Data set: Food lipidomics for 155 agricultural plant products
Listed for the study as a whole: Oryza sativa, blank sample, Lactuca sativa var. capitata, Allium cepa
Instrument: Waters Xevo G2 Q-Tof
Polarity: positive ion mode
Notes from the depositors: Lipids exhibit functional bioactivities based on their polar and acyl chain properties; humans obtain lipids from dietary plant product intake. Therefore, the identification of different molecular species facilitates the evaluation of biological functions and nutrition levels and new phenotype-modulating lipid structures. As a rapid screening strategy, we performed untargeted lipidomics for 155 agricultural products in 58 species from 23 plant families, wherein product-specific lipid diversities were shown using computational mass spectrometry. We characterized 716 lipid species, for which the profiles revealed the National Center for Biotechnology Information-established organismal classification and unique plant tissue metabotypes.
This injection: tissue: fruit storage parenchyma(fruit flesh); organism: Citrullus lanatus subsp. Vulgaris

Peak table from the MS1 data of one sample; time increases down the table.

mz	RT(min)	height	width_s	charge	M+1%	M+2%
931.772	6.66	3.6e2	5	-	-	-
889.776	6.66	2.9e2	3	-	-	-
190.962	6.66	9.4e2	2	-	-	-
786.592	6.66	7.8e2	2	-	-	-
392.283	6.66	6.0e2	7	-	-	-
171.136	6.66	4.0e2	2	-	-	-
1077.834	6.66	3.9e2	3	-	-	-
1462.992	6.66	3.4e2	7	-	-	-
158.155	6.66	2.9e2	2	-	-	-
141.093	6.66	2.9e2	2	-	-	-
626.504	6.66	6.8e2	2	-	-	-
535.427	6.66	6.1e2	2	-	-	-
151.123	6.66	5.8e2	1	-	-	-
155.118	6.66	5.4e2	4	-	-	-
628.514	6.66	4.9e2	1	-	-	-
849.742	6.66	3.4e2	1	-	-	-
789.622	6.66	3.2e2	2	-	-	-
627.494	6.67	4.8e2	3	-	-	-
111.092	6.67	4.5e2	2	-	-	-
871.567	6.67	3.0e2	2	-	-	-
930.798	6.67	3.0e2	3	-	-	-
1000.791	6.67	7.2e2	4	-	-	-
125.109	6.67	6.3e2	2	-	-	-
788.631	6.67	6.2e2	2	-	-	-
1010.815	6.68	3.7e2	1	-	-	-
784.593	6.68	3.6e2	2	-	-	-
881.669	6.68	3.0e2	2	-	-	-
903.787	6.68	8.2e2	5	-	-	-
580.464	6.68	5.3e2	3	-	-	-
627.510	6.69	6.1e2	5	-	-	-
1028.835	6.69	6.1e2	3	-	-	-
875.728	6.69	5.7e2	2	-	-	-
626.511	6.69	5.6e2	3	-	-	-
397.386	6.69	5.1e2	4	-	-	-
760.581	6.69	9.7e2	4	-	-	-
628.500	6.69	3.7e2	3	-	-	-
756.538	6.69	3.5e2	2	-	-	-
151.113	6.69	3.0e2	2	-	-	-
786.609	6.70	8.0e2	7	-	-	-
199.171	6.70	7.1e2	7	-	-	-
870.700	6.70	3.0e2	3	-	-	-
1059.825	6.71	9.9e2	3	-	-	-
873.714	6.71	9.2e2	5	-	-	-
1031.796	6.71	5.6e2	2	-	-	-
207.159	6.71	4.7e2	3	-	-	-
234.052	6.71	4.7e2	3	-	-	-
155.121	6.71	3.8e2	3	-	-	-
183.142	6.71	3.0e2	4	-	-	-
581.471	6.71	8.0e2	4	1	44	-
1028.813	6.71	4.5e2	4	-	-	-
888.765	6.71	3.2e2	3	-	-	-
886.742	6.72	6.0e2	3	-	-	-
128.108	6.72	1.0e3	17	-	-	-
760.588	6.72	6.5e2	7	-	-	-
142.122	6.72	6.2e2	2	-	-	-
654.539	6.72	5.7e2	6	-	-	-
572.551	6.72	5.3e2	2	-	-	-
139.120	6.72	4.5e2	2	-	-	-
450.364	6.72	3.7e2	3	-	-	-
158.149	6.73	7.3e2	3	-	-	-
1058.830	6.73	6.3e2	4	-	-	-
861.748	6.73	4.1e2	2	-	-	-
551.422	6.73	3.6e2	3	-	-	-
788.622	6.73	5.4e2	2	-	-	-
427.383	6.73	4.0e2	4	-	-	-
338.341	6.74	6.7e2	2	-	-	-
1464.998	6.74	5.3e2	2	-	-	-
129.102	6.74	4.2e2	1	-	-	-
784.563	6.74	4.0e2	2	-	-	-
913.706	6.74	6.9e2	4	-	-	-
749.619	6.74	5.4e2	4	-	-	-
554.436	6.74	3.7e2	3	-	-	-
149.930	6.75	9.5e2	2	-	-	-
155.119	6.75	8.3e2	5	-	-	-
553.444	6.75	8.0e2	3	-	-	-
648.589	6.75	7.7e2	3	-	-	-
649.580	6.75	4.1e2	2	-	-	-
721.641	6.76	3.2e2	1	-	-	-
784.573	6.76	4.3e2	1	-	-	-
716.514	6.76	4.7e2	2	-	-	-
392.293	6.76	4.3e2	2	-	-	-
137.108	6.76	3.4e2	1	-	-	-
171.150	6.77	8.7e2	10	-	-	-
427.375	6.77	5.7e2	3	-	-	-
279.160	6.77	4.0e2	3	-	-	-
199.166	6.77	3.6e2	3	-	-	-
137.111	6.77	3.2e2	3	-	-	-
419.316	6.77	3.0e2	2	-	-	-
1053.827	6.77	7.2e2	2	-	-	-
582.474	6.77	6.4e2	2	-	-	-
167.035	6.77	5.4e2	4	-	-	-
139.123	6.77	5.2e2	3	-	-	-
787.605	6.77	4.0e2	3	-	-	-
914.787	6.77	3.7e2	2	-	-	-
789.621	6.78	3.5e2	1	-	-	-
552.425	6.78	7.3e2	1	-	-	-
142.125	6.78	5.8e2	4	-	-	-
873.694	6.78	5.0e2	2	-	-	-
596.485	6.79	6.5e2	6	-	-	-
427.387	6.79	3.9e2	2	-	-	-
